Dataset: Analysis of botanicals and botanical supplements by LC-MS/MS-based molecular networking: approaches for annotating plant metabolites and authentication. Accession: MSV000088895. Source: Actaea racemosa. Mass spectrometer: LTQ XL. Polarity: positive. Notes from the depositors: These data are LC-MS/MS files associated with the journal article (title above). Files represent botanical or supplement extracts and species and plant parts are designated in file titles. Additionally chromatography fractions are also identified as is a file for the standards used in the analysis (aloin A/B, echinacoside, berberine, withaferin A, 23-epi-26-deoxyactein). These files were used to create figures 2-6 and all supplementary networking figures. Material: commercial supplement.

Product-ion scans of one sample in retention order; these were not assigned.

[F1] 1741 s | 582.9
# m/z,I(rel)
227.2,251
236.9,204
325.6,728
391.6,277
446.4,257
447.0,621
508.7,230
514.5,999
515.2,304
525.5,766
529.7,235
540.5,206
545.4,207
550.5,572
551.5,973
564.5,536
573.5,306
582.7,899

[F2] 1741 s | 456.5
# m/z,I(rel)
157.8,224
301.3,194
329.4,270
342.0,163
371.2,174
377.3,188
388.1,999
389.0,278
403.5,164
413.9,190
424.3,648
425.3,297
427.2,329
431.6,258
437.8,740
438.5,263
440.9,244
447.2,184

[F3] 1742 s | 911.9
# m/z,I(rel)
613.6,56
614.6,44
629.7,42
655.5,55
697.9,41
753.9,69
811.9,67
823.8,67
827.8,147
838.0,60
849.9,71
852.0,331
853.1,110
854.0,382
879.7,45
893.2,113
894.0,243
911.8,999

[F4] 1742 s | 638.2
# m/z,I(rel)
242.9,630
272.1,269
301.3,689
311.3,336
359.0,285
371.4,266
380.9,283
429.5,903
445.7,290
477.4,999
487.5,265
488.5,329
507.3,349
543.5,547
601.6,452
602.8,281
619.6,267
620.6,274

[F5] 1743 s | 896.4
# m/z,I(rel)
400.5,123
584.9,110
598.7,110
759.4,74
765.9,88
796.2,114
808.0,354
826.1,234
830.8,109
834.0,92
836.0,188
837.0,125
837.9,545
839.0,439
850.0,204
852.0,189
877.9,999
878.9,121

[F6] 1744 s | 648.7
# m/z,I(rel)
337.2,623
341.5,544
347.1,289
455.2,290
512.7,429
519.7,466
532.5,414
580.2,344
581.2,466
589.9,396
605.4,327
616.7,458
617.4,461
618.5,376
629.8,671
630.9,545
631.6,317
648.8,999

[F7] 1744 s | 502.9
# m/z,I(rel)
247.0,131
281.0,280
367.0,215
414.6,109
415.5,152
428.8,90
434.3,193
435.2,423
439.5,297
443.4,214
456.0,101
459.6,137
470.4,149
471.5,999
484.6,124
485.6,282
488.6,126
493.6,89

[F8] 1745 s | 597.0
# m/z,I(rel)
227.0,770
318.5,220
336.0,621
375.7,619
460.9,591
528.7,261
529.3,469
541.4,251
562.1,300
564.7,390
565.5,573
574.0,908
578.4,600
579.2,304
583.6,351
586.4,999
596.7,514
597.4,650

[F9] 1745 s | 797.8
# m/z,I(rel)
569.6,296
592.8,107
604.8,144
609.6,117
610.5,151
661.2,436
734.8,145
737.1,202
738.0,166
739.3,153
739.9,999
751.6,217
753.7,152
765.9,244
779.2,132
780.0,346
781.0,113
797.8,437

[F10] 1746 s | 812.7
# m/z,I(rel)
533.0,149
555.6,79
569.6,122
609.0,88
685.9,85
698.0,170
723.9,111
729.0,133
740.3,213
751.8,122
753.3,341
754.0,999
754.8,603
765.9,79
779.5,99
781.8,115
793.8,305
795.0,161

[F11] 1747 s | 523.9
# m/z,I(rel)
271.5,110
295.4,134
299.4,198
362.3,114
387.3,118
391.2,137
407.5,79
449.4,96
455.1,903
456.3,127
465.2,86
477.5,78
491.5,533
505.3,81
507.2,149
508.8,92
514.5,125
523.6,999

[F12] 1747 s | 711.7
# m/z,I(rel)
326.5,112
379.0,130
409.2,82
411.5,181
459.1,81
507.2,269
574.8,376
576.0,111
599.9,91
642.4,146
643.1,999
651.4,107
678.9,258
679.9,160
693.6,230
694.6,90
695.8,400
711.7,83

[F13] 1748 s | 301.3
# m/z,I(rel)
110.9,55
124.9,55
136.2,66
146.9,62
173.0,65
188.2,52
197.1,81
213.1,102
225.9,103
227.0,63
229.0,76
232.9,331
240.3,999
243.0,157
269.1,216
274.4,59
283.4,97
301.0,69

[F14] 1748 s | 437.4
# m/z,I(rel)
232.9,17
263.1,30
301.3,362
324.0,26
349.5,47
353.3,26
362.4,16
369.1,999
377.3,26
378.2,18
379.5,56
391.4,25
393.5,22
401.3,18
405.4,188
419.2,30
420.5,27
437.4,502

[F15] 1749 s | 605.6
# m/z,I(rel)
217.0,120
291.1,60
363.5,94
403.6,178
469.1,155
517.7,122
534.2,66
537.0,310
543.3,73
545.7,152
547.2,134
561.6,135
573.6,158
575.1,104
587.7,255
588.6,82
589.5,64
605.7,999

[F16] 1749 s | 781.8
# m/z,I(rel)
241.1,54
344.5,53
497.4,999
498.5,194
563.5,977
564.7,261
644.8,76
645.4,100
653.8,63
713.2,187
714.1,59
721.4,55
723.9,44
748.9,61
749.7,186
750.5,79
763.0,91
763.9,86

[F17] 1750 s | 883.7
# m/z,I(rel)
662.8,271
767.8,120
784.0,143
795.9,201
799.0,144
809.9,184
815.9,113
822.3,134
823.8,832
824.8,783
825.9,999
826.9,117
836.7,180
837.7,121
838.8,118
851.8,149
865.2,521
866.0,538

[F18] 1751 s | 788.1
# m/z,I(rel)
434.8,147
533.5,337
534.5,289
583.1,149
587.8,186
648.7,156
651.1,207
687.6,206
699.8,208
713.8,545
719.1,165
727.7,642
729.9,341
743.8,176
749.0,158
755.7,567
769.8,999
770.8,166

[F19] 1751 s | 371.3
# m/z,I(rel)
185.0,52
217.2,73
235.0,107
268.3,999
283.2,57
288.3,123
302.6,65
309.3,49
310.4,138
313.5,87
325.4,112
329.4,162
338.6,111
339.3,669
353.2,260
354.5,170
355.1,984
356.7,102

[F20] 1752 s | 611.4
# m/z,I(rel)
243.0,246
283.3,123
311.4,214
312.4,105
359.6,235
450.6,101
474.9,295
482.5,142
493.6,186
519.7,226
543.2,100
551.4,192
579.0,421
579.7,364
593.4,242
599.9,218
601.9,217
611.6,999

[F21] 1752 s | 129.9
# m/z,I(rel)
56.9,73
71.0,13
73.9,382
83.8,23
85.0,18
96.9,18
98.6,45
99.8,999
101.0,40
102.0,50
110.9,106
111.9,24
130.0,781

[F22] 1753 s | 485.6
# m/z,I(rel)
261.1,158
294.4,150
315.4,192
329.4,644
330.3,167
339.1,177
345.3,416
378.9,155
396.1,140
397.3,208
417.2,382
453.4,999
455.3,318
466.8,237
467.4,553
476.6,164
477.6,312
485.5,274

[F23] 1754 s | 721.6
# m/z,I(rel)
298.3,58
379.2,51
397.3,999
421.4,44
468.3,76
493.5,86
516.7,71
533.7,43
584.8,95
593.2,61
635.5,117
653.1,78
661.7,40
688.3,75
689.5,232
703.7,65
705.3,125
721.8,88

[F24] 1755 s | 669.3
# m/z,I(rel)
283.2,338
311.5,358
312.3,89
465.3,177
492.7,122
493.3,231
507.7,162
531.8,111
532.8,116
601.0,332
613.8,199
617.4,166
632.5,84
636.5,999
637.6,811
651.7,188
660.0,95
669.2,128

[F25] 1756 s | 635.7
# m/z,I(rel)
329.1,259
385.6,247
422.7,215
463.1,352
498.9,999
507.8,215
548.5,254
561.5,260
563.5,395
566.8,895
567.5,357
574.6,262
575.5,412
577.0,233
603.6,448
604.5,236
607.2,280
616.9,230

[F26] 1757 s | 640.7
# m/z,I(rel)
283.4,83
387.4,496
388.4,119
404.6,94
405.2,277
465.4,86
479.1,76
486.4,73
505.0,63
544.6,88
572.9,75
583.7,110
585.2,83
608.6,126
609.7,70
611.7,70
613.5,52
640.7,999

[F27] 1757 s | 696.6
# m/z,I(rel)
309.5,200
311.4,613
312.6,191
412.1,156
441.6,171
559.8,429
561.0,147
600.2,285
628.0,205
629.2,179
637.3,163
659.9,142
663.8,999
664.8,677
665.5,259
679.5,336
680.5,187
696.7,151

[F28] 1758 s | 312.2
# m/z,I(rel)
176.0,319
179.9,290
191.1,489
219.1,650
244.0,626
250.5,442
253.1,354
256.4,263
261.3,380
267.7,707
276.7,359
279.2,871
280.3,999
283.2,280
288.1,369
293.3,742
294.3,692
312.5,808

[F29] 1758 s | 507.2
# m/z,I(rel)
272.5,29
278.6,28
334.6,36
363.3,35
371.1,73
418.0,30
419.5,35
439.1,999
448.6,54
461.3,36
463.5,37
474.8,136
475.6,182
488.9,74
489.7,31
490.5,52
491.8,34
498.2,51

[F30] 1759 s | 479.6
# m/z,I(rel)
237.2,50
315.3,39
343.1,67
359.4,41
361.1,48
363.2,40
389.1,76
391.3,119
406.5,58
411.1,999
412.2,153
419.4,48
421.6,120
445.4,66
447.4,278
448.2,50
461.4,99
479.3,218

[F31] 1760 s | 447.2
# m/z,I(rel)
140.7,157
242.8,66
264.2,104
279.0,211
289.0,186
307.3,102
311.2,257
313.3,91
341.3,57
349.2,75
363.3,852
378.9,999
389.4,206
414.3,68
415.3,187
429.4,271
431.0,177
447.4,128

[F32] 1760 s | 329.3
# m/z,I(rel)
115.0,75
123.9,78
142.8,87
173.1,66
199.3,102
200.9,71
228.8,121
255.2,91
261.0,213
268.3,999
271.3,59
296.5,90
297.3,311
298.5,72
300.2,57
310.2,146
311.1,110
312.4,150

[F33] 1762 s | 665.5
# m/z,I(rel)
290.7,61
347.2,74
363.4,131
405.4,85
409.4,98
528.9,121
535.5,60
543.6,104
552.1,97
577.5,141
607.0,62
608.6,351
615.1,65
618.6,76
632.5,67
633.5,116
655.9,126
665.8,999

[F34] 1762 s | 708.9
# m/z,I(rel)
489.2,105
505.2,74
535.6,61
571.5,183
572.5,172
573.2,140
588.5,267
641.1,206
650.0,65
673.1,126
676.7,82
677.7,99
680.7,69
690.5,162
691.6,81
703.8,68
704.7,91
708.7,999

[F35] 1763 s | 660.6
# m/z,I(rel)
236.1,225
237.7,246
283.3,999
297.5,227
405.2,609
571.6,179
592.2,279
599.8,377
601.5,236
625.6,608
627.4,649
628.5,620
629.7,298
641.6,583
642.7,791
643.6,634
645.7,237
660.7,213

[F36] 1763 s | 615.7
# m/z,I(rel)
177.0,55
178.9,796
180.0,66
195.0,223
263.0,67
279.2,285
280.2,38
281.1,36
363.2,584
364.2,101
479.0,143
531.6,999
532.6,238
547.4,96
550.9,43
583.4,62
597.6,45
615.5,116

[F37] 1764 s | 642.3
# m/z,I(rel)
271.3,306
284.3,368
291.5,240
304.5,298
335.5,521
388.3,335
389.4,448
406.8,350
465.5,376
493.2,313
505.2,255
573.0,293
582.6,347
609.5,855
611.3,241
623.5,429
633.5,339
642.2,999

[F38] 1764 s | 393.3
# m/z,I(rel)
125.9,56
281.2,185
289.5,58
290.4,334
305.2,94
309.3,78
310.3,43
317.5,52
320.3,103
325.2,193
333.5,71
334.3,44
335.4,283
360.4,71
361.3,204
362.1,57
375.3,275
393.4,999

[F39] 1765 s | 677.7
# m/z,I(rel)
289.7,118
301.3,194
335.5,151
353.0,137
371.3,170
377.1,128
417.3,145
421.4,253
505.7,100
541.0,291
603.3,143
608.9,299
618.3,150
631.8,109
644.0,185
645.8,276
647.3,95
677.6,999

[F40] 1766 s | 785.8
# m/z,I(rel)
531.6,150
532.6,367
533.6,121
557.4,131
649.2,267
652.8,154
659.1,156
670.0,182
700.2,167
701.1,123
711.6,115
717.1,246
725.1,251
725.9,999
726.8,512
727.9,461
767.9,273
785.4,412

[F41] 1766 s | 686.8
# m/z,I(rel)
250.6,294
298.9,124
445.6,133
469.5,623
551.1,132
593.0,186
618.1,270
619.2,152
623.1,159
625.4,240
626.6,306
652.2,177
653.3,205
654.8,137
655.5,602
668.6,237
670.3,225
686.8,999

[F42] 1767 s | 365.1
# m/z,I(rel)
185.0,516
203.0,999
262.2,397
264.7,43
269.1,55
277.3,98
280.3,43
290.2,98
291.3,43
297.2,69
305.1,424
307.2,885
333.3,154
334.2,55
335.3,48
346.3,97
347.3,323
350.1,64

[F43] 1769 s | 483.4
# m/z,I(rel)
170.9,172
325.2,176
329.3,532
335.3,102
343.2,336
371.3,122
406.8,98
409.5,122
414.8,111
415.4,999
423.4,171
447.1,138
450.9,183
451.5,237
465.4,497
466.4,136
474.3,147
483.5,158

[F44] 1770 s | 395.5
# m/z,I(rel)
200.7,63
223.2,72
237.1,57
258.9,313
293.2,58
296.2,165
307.3,89
327.3,999
337.2,117
349.3,75
351.1,97
354.2,116
363.3,424
364.5,190
366.2,68
367.3,66
373.3,141
377.1,190

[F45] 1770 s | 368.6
# m/z,I(rel)
232.3,57
233.0,89
265.0,68
281.1,73
300.1,56
301.3,314
310.3,45
324.7,53
327.2,183
330.6,63
336.4,214
337.3,626
342.0,74
350.4,87
351.3,67
352.9,46
354.0,56
368.5,999

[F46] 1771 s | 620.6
# m/z,I(rel)
232.3,421
314.6,808
357.2,873
362.3,320
364.2,361
395.7,798
484.2,383
488.6,376
535.6,917
552.1,655
559.7,339
561.5,537
587.9,610
589.2,646
602.6,518
603.9,915
611.7,353
620.5,999

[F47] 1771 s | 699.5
# m/z,I(rel)
251.3,56
325.1,61
357.2,79
373.8,121
429.5,172
551.5,54
563.1,154
573.1,57
614.9,67
631.1,242
639.6,109
641.7,143
666.5,224
667.5,348
670.4,154
680.8,62
681.8,207
699.4,999

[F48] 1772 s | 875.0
# m/z,I(rel)
536.2,263
700.8,324
701.8,276
738.3,462
757.8,349
785.8,537
790.8,999
807.0,381
813.8,336
814.9,715
816.2,383
829.0,385
833.4,385
841.9,935
843.0,870
843.9,298
856.8,480
857.6,255

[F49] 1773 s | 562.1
# m/z,I(rel)
259.7,95
281.3,143
353.2,133
412.0,181
425.3,205
445.4,113
493.1,357
494.1,160
503.4,172
504.5,74
529.5,999
543.6,128
544.3,181
545.4,83
546.2,94
546.9,415
552.8,141
562.5,224

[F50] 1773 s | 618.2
# m/z,I(rel)
180.1,447
181.1,517
232.0,289
281.4,268
365.5,426
380.2,282
402.4,257
481.1,385
483.4,781
499.6,999
529.5,393
532.5,324
533.6,632
534.7,357
585.6,603
599.5,420
609.4,644
613.4,398

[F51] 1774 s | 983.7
# m/z,I(rel)
640.8,112
683.7,139
826.3,156
838.0,106
846.7,136
876.9,150
883.3,248
885.0,230
895.0,116
915.0,117
921.8,317
923.0,415
924.0,999
925.1,483
926.1,364
952.6,132
965.0,188
965.9,332

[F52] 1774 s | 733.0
# m/z,I(rel)
327.5,296
378.5,346
407.0,241
477.6,238
480.6,250
504.7,404
508.5,355
514.4,289
557.6,316
607.3,231
664.7,840
679.2,299
700.6,286
701.3,486
704.8,251
714.7,999
715.5,496
732.9,634

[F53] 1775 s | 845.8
# m/z,I(rel)
375.4,348
560.8,576
617.6,336
708.5,647
709.7,434
726.9,352
751.0,655
770.9,341
777.0,915
778.0,336
784.9,999
785.8,619
795.5,375
806.5,410
812.6,408
813.7,979
827.0,638
827.8,718

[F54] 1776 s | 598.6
# m/z,I(rel)
239.3,296
265.9,276
318.0,562
325.7,999
422.2,248
446.9,557
452.3,354
500.4,280
507.5,599
519.3,385
546.0,706
571.7,261
576.5,275
577.2,456
580.1,452
581.6,892
582.3,283
583.4,355

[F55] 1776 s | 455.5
# m/z,I(rel)
263.4,154
287.3,93
311.4,88
315.2,403
319.3,92
329.2,934
343.2,122
352.4,82
367.3,101
368.4,98
387.2,853
388.0,115
395.5,86
397.3,93
409.5,120
423.3,999
437.3,174
446.1,108

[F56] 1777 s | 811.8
# m/z,I(rel)
491.5,74
531.5,60
569.6,79
606.8,63
668.8,59
675.1,158
706.5,51
723.6,70
742.9,79
743.5,108
753.7,999
754.9,175
767.1,84
774.5,89
776.0,63
793.8,165
802.5,62
812.0,216

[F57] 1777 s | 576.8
# m/z,I(rel)
281.6,374
311.0,326
360.0,234
440.4,627
441.2,317
455.6,215
461.0,216
508.1,999
509.2,553
515.6,318
517.4,252
519.5,229
543.3,316
544.3,353
545.4,634
558.7,468
559.9,415
567.2,281

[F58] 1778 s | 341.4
# m/z,I(rel)
154.2,158
173.1,94
183.0,80
197.1,121
205.0,83
209.1,333
233.6,146
253.2,165
265.2,101
269.3,78
273.1,826
281.3,149
296.2,370
297.1,201
309.2,999
323.2,360
324.3,95
326.3,95

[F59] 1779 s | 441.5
# m/z,I(rel)
170.8,50
253.1,41
301.0,71
306.1,70
308.4,155
309.4,66
315.2,999
325.1,44
329.2,119
353.2,70
367.2,51
373.1,374
383.2,88
395.2,55
409.3,385
423.5,97
424.4,47
441.6,52

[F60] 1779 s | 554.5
# m/z,I(rel)
209.1,117
241.1,390
243.4,105
297.4,235
313.2,999
314.3,92
342.4,88
372.2,114
487.1,132
493.5,148
521.6,438
522.6,204
523.3,118
524.5,105
535.6,82
536.7,129
537.5,141
554.6,103

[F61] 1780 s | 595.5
# m/z,I(rel)
227.2,270
243.1,171
249.2,145
282.3,125
309.4,652
310.4,999
311.4,571
328.3,170
339.5,138
461.5,179
507.6,144
509.3,150
527.0,114
535.5,134
563.5,375
566.2,144
577.0,218
595.7,787

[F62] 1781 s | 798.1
# m/z,I(rel)
515.6,217
541.6,234
569.6,735
625.8,160
661.3,259
709.6,206
729.1,173
737.8,225
739.1,573
739.8,999
741.0,255
751.4,211
754.0,265
766.5,306
779.5,438
780.6,390
786.9,277
798.1,409

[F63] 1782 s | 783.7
# m/z,I(rel)
481.5,140
531.6,999
647.1,134
667.7,120
681.7,126
683.9,143
699.7,421
723.8,459
725.8,694
727.8,129
732.2,193
737.8,204
747.4,146
750.6,118
765.9,441
767.4,335
768.4,173
770.8,213

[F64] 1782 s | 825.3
# m/z,I(rel)
569.7,874
585.8,65
597.4,88
652.4,66
655.8,53
695.6,65
701.4,97
723.5,55
737.5,80
765.8,153
768.0,999
779.8,69
781.8,65
790.8,81
792.8,66
793.9,125
807.9,455
810.6,91

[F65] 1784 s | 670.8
# m/z,I(rel)
283.2,144
311.2,240
322.2,132
323.2,121
441.3,719
442.4,456
465.6,308
466.4,539
467.4,171
493.6,389
494.5,999
570.6,193
602.0,436
613.7,344
638.6,348
639.6,475
652.5,422
653.7,192

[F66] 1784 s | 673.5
# m/z,I(rel)
299.4,160
349.4,158
381.5,155
415.3,181
445.2,192
497.8,165
503.6,209
613.4,169
614.8,164
615.5,179
625.4,258
640.6,999
641.7,523
654.9,607
655.9,629
657.0,279
658.6,298
673.6,475

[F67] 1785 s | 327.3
# m/z,I(rel)
98.9,368
126.8,999
174.8,116
186.2,407
187.3,181
211.2,105
226.3,104
239.3,148
253.0,111
255.3,96
256.8,100
266.1,134
267.2,144
282.9,184
295.1,665
308.4,109
309.3,209
310.0,113

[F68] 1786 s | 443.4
# m/z,I(rel)
142.8,137
155.1,111
283.2,121
315.3,218
316.3,999
317.2,146
325.5,128
330.8,155
353.4,114
363.1,245
383.3,108
385.2,249
411.4,761
424.4,156
425.5,206
426.5,149
427.7,303
443.5,523

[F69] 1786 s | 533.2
# m/z,I(rel)
253.9,43
306.5,67
371.7,91
379.2,57
397.2,61
401.3,55
412.3,100
413.5,40
445.5,62
465.2,999
471.5,67
473.5,113
501.4,164
503.3,68
511.9,47
514.8,111
515.6,106
516.8,80

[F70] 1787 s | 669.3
# m/z,I(rel)
283.3,457
311.4,459
361.2,102
362.3,132
413.4,103
441.5,766
465.3,864
479.6,123
493.5,999
598.6,107
609.8,164
613.3,194
635.0,142
636.5,893
637.5,497
650.6,220
651.4,128
669.4,418

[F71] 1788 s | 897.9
# m/z,I(rel)
351.3,110
698.1,109
738.5,154
739.7,156
798.0,137
809.6,315
814.1,210
824.0,170
835.5,172
837.9,925
838.9,279
839.9,835
840.6,105
851.9,133
866.0,244
879.9,999
880.8,279
897.8,131

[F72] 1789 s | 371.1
# m/z,I(rel)
263.4,219
265.4,79
267.3,179
268.3,643
283.4,77
307.3,95
310.3,70
313.0,155
328.1,88
329.3,82
337.4,90
338.4,999
339.3,904
352.4,122
353.4,76
354.4,117
355.1,694
356.3,169

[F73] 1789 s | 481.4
# m/z,I(rel)
175.0,39
225.3,44
309.3,52
341.7,58
345.3,121
393.3,56
406.4,999
407.4,36
413.2,188
420.5,91
421.3,179
440.3,40
441.6,44
448.6,127
449.4,240
463.3,195
466.5,90
481.4,947

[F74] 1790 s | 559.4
# m/z,I(rel)
233.2,259
399.0,264
435.9,221
471.5,426
498.5,370
499.7,591
501.6,688
512.5,244
523.4,322
526.4,488
527.4,995
540.9,523
541.5,999
542.6,696
550.5,551
552.3,272
554.2,829
559.5,775
